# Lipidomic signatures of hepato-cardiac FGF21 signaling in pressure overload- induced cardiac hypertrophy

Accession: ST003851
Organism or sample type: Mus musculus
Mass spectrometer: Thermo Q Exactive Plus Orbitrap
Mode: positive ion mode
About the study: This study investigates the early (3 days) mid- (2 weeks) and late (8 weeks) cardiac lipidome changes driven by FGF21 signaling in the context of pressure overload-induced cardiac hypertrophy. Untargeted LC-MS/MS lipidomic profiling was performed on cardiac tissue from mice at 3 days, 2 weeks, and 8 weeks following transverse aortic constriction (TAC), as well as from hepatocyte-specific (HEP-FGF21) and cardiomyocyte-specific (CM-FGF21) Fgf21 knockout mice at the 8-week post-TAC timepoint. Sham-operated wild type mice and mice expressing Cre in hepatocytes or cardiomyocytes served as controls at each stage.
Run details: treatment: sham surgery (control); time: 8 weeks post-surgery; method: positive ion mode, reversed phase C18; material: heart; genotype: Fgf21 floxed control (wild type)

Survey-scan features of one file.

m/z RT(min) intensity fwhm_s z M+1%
887.566 6.26 6.8e6 10 1 56
879.623 6.26 5.8e6 12 1 57
623.505 6.26 5.7e6 10 1 48
782.568 6.29 9.5e8 10 1 48
184.074 6.29 2.4e7 14 1 4
748.529 6.33 2.8e6 10 - -
722.513 6.36 3.5e6 8 1 45
808.584 6.39 2.6e8 10 1 49
790.538 6.43 3.1e8 8 1 47
820.585 6.43 9.8e6 12 1 51
905.639 6.43 3.8e6 10 1 59
649.520 6.43 3.3e6 8 1 49
774.545 6.43 1.1e6 8 - -
705.592 6.46 1.6e7 8 1 36
603.536 6.46 5.5e6 10 1 45
758.569 6.55 4.8e8 11 1 43
790.573 6.55 2.7e8 11 1 56
577.520 6.55 2.5e7 11 1 42
834.602 6.55 1.0e7 13 1 55
766.560 6.55 4.3e6 11 1 43
749.534 6.55 2.7e6 9 1 39
864.633 6.55 2.7e6 13 1 51
812.543 6.58 2.5e6 13 1 50
780.552 6.62 1.2e6 11 1 54
724.528 6.65 1.6e6 10 - -
816.556 6.68 3.8e6 8 1 45
838.560 6.68 1.1e6 12 - -
820.586 6.71 7.6e7 10 1 51
740.524 6.71 3.3e7 10 1 44
816.591 6.71 3.0e7 10 1 52
717.592 6.71 1.3e7 10 1 43
202.144 6.71 1.6e6 23 - -
784.586 6.75 1.5e8 11 1 47
651.536 6.75 2.6e6 13 1 46
965.660 6.75 1.8e6 11 1 55
867.587 6.75 1.2e6 11 - -
264.218 6.81 1.8e6 28 - -
846.602 6.84 2.4e6 13 1 59
290.223 6.84 1.8e6 105 - -
792.591 6.87 1.1e8 13 1 49
720.555 6.87 7.6e6 11 1 41
778.540 6.87 2.4e6 11 - -
235.192 6.87 2.4e6 30 - -
766.540 6.90 5.4e7 11 1 46
881.640 6.90 1.7e6 9 1 60
629.551 6.97 1.9e6 8 - -
716.524 7.00 1.4e7 10 1 41
792.556 7.00 3.9e6 6 1 46
743.608 7.00 1.4e6 11 - -
808.586 7.03 4.2e7 11 1 49
818.607 7.03 1.5e7 11 1 54
748.529 7.06 3.5e8 9 1 49
766.576 7.06 3.8e7 11 1 48
1496.049 7.06 6.2e6 7 1 83
863.629 7.06 4.6e6 11 1 57
607.509 7.06 2.1e6 9 1 43
266.284 7.06 2.0e6 9 - -
603.536 7.06 2.0e6 24 - -
364.261 7.06 1.8e6 9 - -
385.274 7.06 1.5e6 17 - -
508.283 7.06 1.2e6 7 - -
526.294 7.06 1.0e6 13 - -
746.572 7.10 4.4e6 19 1 42
770.511 7.10 1.6e6 13 1 44
228.171 7.12 1.0e7 99 - -
233.176 7.12 1.2e6 82 - -
282.181 7.12 1.1e6 61 - -
280.213 7.12 1.1e6 64 - -
190.134 7.15 2.0e6 63 - -
227.187 7.15 1.3e6 80 - -
893.640 7.15 1.2e6 9 - -
778.540 7.18 3.6e7 9 1 47
176.118 7.18 2.9e6 107 - -
239.187 7.18 1.8e6 80 - -
209.129 7.18 1.6e6 105 - -
742.540 7.22 1.2e7 9 1 41
235.192 7.22 2.5e6 38 - -
253.202 7.22 2.2e6 105 - -
301.239 7.22 1.1e6 103 - -
774.545 7.25 1.7e8 12 1 49
796.586 7.25 1.9e7 12 1 49
256.202 7.25 8.1e6 78 - -
179.118 7.25 5.7e6 105 - -
810.603 7.25 5.2e6 14 1 53
248.176 7.25 3.5e6 105 - -
284.233 7.25 3.0e6 76 1 15
889.645 7.25 2.1e6 12 1 59
255.218 7.25 1.7e6 76 - -
230.165 7.25 1.6e6 78 - -
202.144 7.25 1.6e6 32 - -
280.250 7.25 1.3e6 80 - -
259.181 7.25 1.2e6 103 - -
258.197 7.25 1.1e6 103 - -
267.182 7.25 1.1e6 64 - -
242.186 7.28 5.2e6 101 1 13
306.265 7.28 4.6e6 80 - -
180.150 7.28 2.8e6 107 - -
262.191 7.28 2.3e6 105 - -
264.218 7.28 2.3e6 44 - -
290.234 7.28 2.1e6 105 - -
221.176 7.28 2.1e6 105 - -
796.527 7.28 2.0e6 13 1 41
201.160 7.28 1.6e6 105 - -
249.196 7.28 1.5e6 80 - -
804.556 7.28 1.4e6 10 1 51
234.197 7.28 1.2e6 107 - -
225.207 7.28 1.1e6 80 - -
219.169 7.28 1.0e6 107 - -
278.234 7.31 3.2e6 105 1 18
233.165 7.31 2.4e6 105 - -
257.186 7.31 1.4e6 82 - -
263.175 7.31 1.1e6 105 - -
276.207 7.35 4.4e6 105 - -
822.602 7.35 3.1e6 13 1 48
293.253 7.35 1.8e6 80 - -
267.254 7.35 1.6e6 80 - -
280.202 7.35 1.3e6 78 - -
267.218 7.35 1.2e6 78 - -
231.149 7.35 1.1e6 82 - -
265.202 7.38 4.3e6 105 - -
253.166 7.38 1.7e6 82 - -
750.545 7.41 1.2e7 9 1 44
237.160 7.41 1.0e7 105 - -
166.123 7.41 9.4e6 105 - -
252.171 7.41 1.8e6 80 - -
252.123 7.41 1.8e6 80 - -
208.145 7.41 1.7e6 80 - -
243.170 7.41 1.6e6 82 - -
229.155 7.41 1.5e6 78 - -
165.102 7.41 1.3e6 82 - -
266.223 7.41 1.3e6 105 - -
278.223 7.41 1.2e6 82 - -
167.154 7.41 1.1e6 80 - -
222.160 7.44 3.0e7 105 1 14
236.176 7.44 2.6e7 105 1 14
742.576 7.44 9.1e6 15 1 42
250.191 7.44 7.0e6 78 - -
217.170 7.44 6.8e6 105 - -
165.139 7.44 6.2e6 105 - -
768.592 7.44 5.7e6 17 1 51
204.158 7.44 4.6e6 105 - -
241.202 7.44 4.4e6 103 - -
277.202 7.44 4.3e6 105 - -
238.155 7.44 3.1e6 101 - -
279.218 7.44 2.2e6 105 - -
214.155 7.44 1.8e6 61 - -
239.175 7.44 1.7e6 105 - -
255.170 7.44 1.5e6 105 - -
186.124 7.44 1.3e6 43 - -
195.186 7.44 1.3e6 105 - -
308.233 7.44 1.2e6 76 - -
194.165 7.47 6.6e6 105 1 14
270.218 7.47 4.7e6 105 - -
264.207 7.47 2.6e6 80 - -
283.249 7.47 1.7e6 80 - -
177.124 7.47 1.2e6 76 - -
766.540 7.50 7.5e6 17 1 52
253.155 7.50 1.3e6 105 - -
804.592 7.53 6.4e6 10 1 45
800.561 7.53 1.2e6 8 - -
794.608 7.56 1.5e7 10 1 50
772.587 7.56 1.1e7 10 1 46
776.561 7.56 3.3e6 10 1 46
820.624 7.60 1.3e6 8 - -
798.604 7.60 1.1e6 8 - -
724.529 7.63 2.9e7 12 1 41
810.603 7.63 1.0e7 10 1 55
834.597 7.66 2.2e9 12 1 49
184.074 7.66 3.4e7 14 1 6
837.592 7.66 3.6e6 8 - -
208.774 7.66 1.5e6 10 - -
731.608 7.69 6.0e7 12 1 43
744.592 7.73 7.1e6 14 1 50
754.539 7.73 3.6e6 10 1 51
860.597 7.73 1.1e6 10 - -
750.545 7.76 3.0e7 12 1 44
860.616 7.76 9.8e6 12 1 49
762.545 7.80 2.7e6 12 - -
856.582 7.80 2.0e6 27 1 50
734.572 7.83 2.4e8 14 1 45
790.774 7.83 6.2e6 12 1 65
789.769 7.83 3.5e6 12 - -
1468.134 7.83 2.1e6 10 1 103
806.608 7.86 1.3e6 14 - -
756.553 7.86 1.1e6 12 - -
793.595 7.86 1.1e6 18 - -
770.607 7.89 1.8e6 13 1 44
776.560 7.93 5.3e6 13 1 48
235.192 7.93 2.3e6 27 - -
264.218 7.93 1.8e6 23 - -
682.542 7.93 1.2e6 10 1 42
700.529 8.02 9.5e6 11 1 42
782.568 8.02 2.7e6 13 1 44
757.625 8.05 1.6e7 13 1 40
760.585 8.08 3.8e8 17 1 47
752.562 8.08 2.7e6 10 1 42
762.546 8.12 1.8e7 12 1 54
726.545 8.21 4.0e6 14 1 43
792.554 8.25 9.8e8 14 1 47
907.655 8.25 1.0e7 14 1 57
651.536 8.25 1.0e7 14 1 53
810.600 8.28 8.4e8 12 1 51
818.570 8.34 9.9e6 10 1 57
836.616 8.38 1.2e8 12 1 50
750.545 8.41 4.9e6 15 1 46
848.617 8.41 3.5e6 15 1 55
264.218 8.44 1.9e6 27 - -
733.623 8.56 1.4e6 13 1 40
748.586 8.59 1.1e6 17 - -
818.607 8.63 2.5e7 13 1 52
794.607 8.63 1.1e6 12 - -
786.602 8.66 2.1e8 13 1 49
718.540 8.66 4.5e6 15 1 43
808.584 8.69 2.6e6 13 1 48
813.622 8.72 2.5e6 19 - -
778.555 8.79 2.1e7 11 1 53
663.455 8.79 8.5e6 11 1 46
722.529 8.79 4.1e6 11 1 50
790.555 8.79 1.6e6 9 - -
738.544 8.79 1.4e6 11 - -
791.586 8.79 1.0e6 8 - -
235.192 8.85 2.5e6 59 - -
768.555 8.88 2.6e8 11 1 49
848.618 8.88 3.5e7 11 1 53
883.655 8.88 6.4e6 11 1 58
627.536 8.88 4.0e6 11 1 47
764.561 8.88 1.1e6 9 - -
745.623 8.91 1.5e7 11 1 47
790.537 8.94 1.6e6 19 1 50
794.571 8.98 2.2e7 12 1 49
718.576 8.98 3.4e6 15 1 41
748.586 9.07 2.4e6 17 1 47
820.623 9.13 6.3e6 21 1 55
862.633 9.20 3.3e6 17 1 54
744.556 9.26 3.5e7 12 1 45
859.655 9.26 1.4e6 12 - -
836.618 9.29 4.7e7 12 1 54
744.591 9.29 1.6e7 15 1 45
774.603 9.29 7.5e6 17 1 43
771.640 9.29 6.4e6 11 1 43
776.559 9.32 3.2e8 11 1 51
812.618 9.32 1.8e7 13 1 53
891.660 9.32 4.2e6 13 1 59
794.607 9.32 3.7e6 13 1 49
752.560 9.32 3.2e6 11 1 48
235.192 9.32 2.7e6 11 - -
184.074 9.32 2.5e6 15 - -
264.218 9.32 2.2e6 68 - -
635.541 9.32 1.8e6 11 - -
294.315 9.32 1.8e6 10 - -
392.293 9.32 1.6e6 10 - -
385.274 9.32 1.4e6 10 - -
508.283 9.32 1.2e6 8 - -
720.591 9.36 6.8e6 15 1 43
802.576 9.39 8.9e6 13 1 49
534.526 9.42 2.9e6 9 1 37
552.536 9.42 2.4e6 11 - -
798.542 9.45 1.8e6 27 1 52
806.571 9.48 1.1e7 13 1 49
824.618 9.54 3.6e6 17 1 56
746.607 9.61 3.2e6 25 1 46
658.542 9.67 1.3e6 9 1 48
778.576 9.79 7.2e6 11 1 50
235.192 9.79 2.6e6 53 - -
794.571 9.89 2.1e7 13 1 49
796.623 9.92 1.0e6 23 1 58
702.545 9.95 3.4e6 13 1 42
770.571 9.95 2.7e6 13 1 42
800.618 10.01 1.9e6 17 1 55
752.561 10.07 2.9e7 13 1 47
774.542 10.07 1.6e6 11 1 47
867.660 10.07 1.4e6 13 1 49
252.218 10.11 4.2e6 511 - -
264.218 10.11 2.2e6 35 - -
838.633 10.14 5.5e6 15 1 54
211.192 10.14 1.1e6 282 - -
778.576 10.20 1.4e7 13 1 48
862.633 10.20 4.1e6 17 1 54
782.570 10.20 2.2e6 13 1 50
759.639 10.24 5.3e7 13 1 47
184.074 10.24 2.2e6 17 - -
785.654 10.24 1.4e6 13 1 52
781.621 10.26 1.7e6 17 1 55
772.623 10.32 1.9e6 20 1 46
762.602 10.42 1.7e7 17 1 47
235.192 10.42 2.6e6 17 - -
728.560 10.61 1.1e7 13 1 42
754.576 10.61 1.6e6 15 1 50
811.670 10.64 6.9e6 13 1 47
788.618 10.67 7.1e7 21 1 49
780.592 10.67 1.6e6 13 1 54
785.655 10.70 1.1e7 13 1 45
790.576 10.70 1.7e6 13 1 54
235.192 10.77 2.5e6 17 - -
810.600 10.77 1.7e6 30 1 55
796.586 10.80 2.6e6 13 1 49
264.218 10.83 2.2e6 43 - -
820.586 10.89 1.8e6 13 1 56
177.124 10.95 1.6e6 194 - -
221.176 10.98 2.3e6 284 - -
235.192 11.05 2.5e6 13 - -
730.576 11.08 1.1e6 13 - -
720.555 11.11 2.1e6 13 1 42
814.634 11.17 3.1e6 23 1 54
778.576 11.23 1.5e6 15 1 44
746.571 11.45 4.9e6 13 1 45
235.192 11.48 2.6e6 26 - -
264.218 11.48 2.1e6 22 - -
264.218 11.69 2.2e6 13 - -
799.670 11.69 1.1e6 17 - -
773.655 11.76 1.3e7 17 1 46
174.149 11.92 1.6e6 537 - -
235.192 12.22 2.7e6 52 - -
830.607 12.25 2.5e6 13 1 53
264.218 12.25 2.3e6 43 - -
780.591 12.25 1.5e6 15 1 62
804.592 12.29 2.4e7 15 1 50
799.670 12.32 2.3e6 18 1 54
826.573 12.32 1.5e6 17 1 51
238.203 12.45 1.1e6 478 - -
177.124 12.60 1.7e6 63 - -
235.192 12.66 2.5e6 19 - -
264.218 12.78 2.2e6 41 - -
730.576 13.03 1.7e6 11 1 55
813.685 13.12 6.8e7 9 1 51
780.592 13.12 8.2e6 7 1 53
806.607 13.12 2.4e6 9 1 48
184.074 13.15 6.5e6 10 - -
787.670 13.18 1.2e8 8 1 49
816.720 13.18 1.4e6 26 1 65
790.633 13.22 3.4e6 10 - -
681.651 13.22 1.9e6 17 1 52
701.620 13.22 1.7e6 26 1 56
809.652 13.22 1.7e6 10 - -
816.649 13.25 7.8e6 9 1 48
756.591 13.25 6.6e6 6 - -
235.192 13.31 2.9e6 20 - -
221.176 13.31 2.8e6 22 - -
264.218 13.34 2.7e6 17 - -
177.124 13.34 1.9e6 17 - -
800.725 13.34 1.6e6 37 1 43
340.394 13.34 1.1e6 42 - -
368.425 13.37 5.5e6 35 - -
685.625 13.37 1.2e6 33 - -
698.256 13.46 2.2e6 9 1 52
801.686 13.52 5.4e7 8 1 50
184.074 13.52 2.4e6 9 - -
823.668 13.52 1.6e6 7 - -
983.877 13.62 1.1e6 33 1 74
235.192 13.64 3.4e6 28 - -
779.558 13.70 2.0e6 51 - -
663.455 13.73 1.0e6 51 - -
815.702 13.83 4.1e7 7 1 51
778.555 13.89 4.2e6 49 - -
177.124 13.92 2.3e6 31 - -
162.113 13.92 1.1e6 27 - -
772.275 13.95 4.0e6 5 1 71
264.218 14.04 2.7e6 13 - -
177.124 14.22 2.2e6 49 - -
235.192 14.25 3.9e6 34 - -
221.176 14.25 3.3e6 60 - -
846.294 14.34 3.8e6 9 1 82
162.113 14.40 1.2e6 31 - -
236.187 14.58 1.3e6 385 - -
812.656 14.61 2.0e8 5 1 58
795.630 14.61 2.0e8 5 - -
235.192 14.61 5.2e6 21 - -
264.218 14.61 4.1e6 39 - -
193.145 14.61 1.1e6 318 - -
266.198 14.61 1.0e6 396 - -
599.505 14.70 1.5e7 7 1 44
647.505 14.70 1.5e7 9 1 46
599.505 14.85 4.5e7 7 1 44
1467.008 14.85 1.1e7 6 1 83
1449.981 14.85 8.4e6 6 1 94
264.218 14.85 3.4e6 20 - -
816.720 14.85 1.6e6 27 - -
994.787 15.06 6.5e6 9 - -
601.520 15.06 6.2e6 9 1 38
1451.997 15.06 1.9e6 7 - -
944.772 15.15 2.4e7 6 - -
162.113 15.15 1.3e6 60 - -
946.786 15.27 9.5e6 9 - -
920.771 15.30 6.8e6 7 - -
996.802 15.33 3.3e6 11 1 72
572.438 15.36 2.8e6 359 - -
748.543 15.36 2.2e6 357 - -
870.756 15.39 1.2e7 7 - -
264.218 15.39 3.7e6 24 - -
616.464 15.39 3.0e6 361 - -
704.517 15.39 2.5e6 359 - -
200.140 15.39 2.2e6 91 - -
243.190 15.39 1.4e6 320 - -
946.787 15.42 2.0e7 5 1 68
921.775 15.42 1.3e7 7 - -
1018.845 15.42 5.8e6 7 1 62
962.819 15.42 5.6e6 7 1 66
1044.861 15.42 5.0e6 18 - -
988.834 15.42 4.8e6 18 - -
235.192 15.42 4.7e6 50 - -
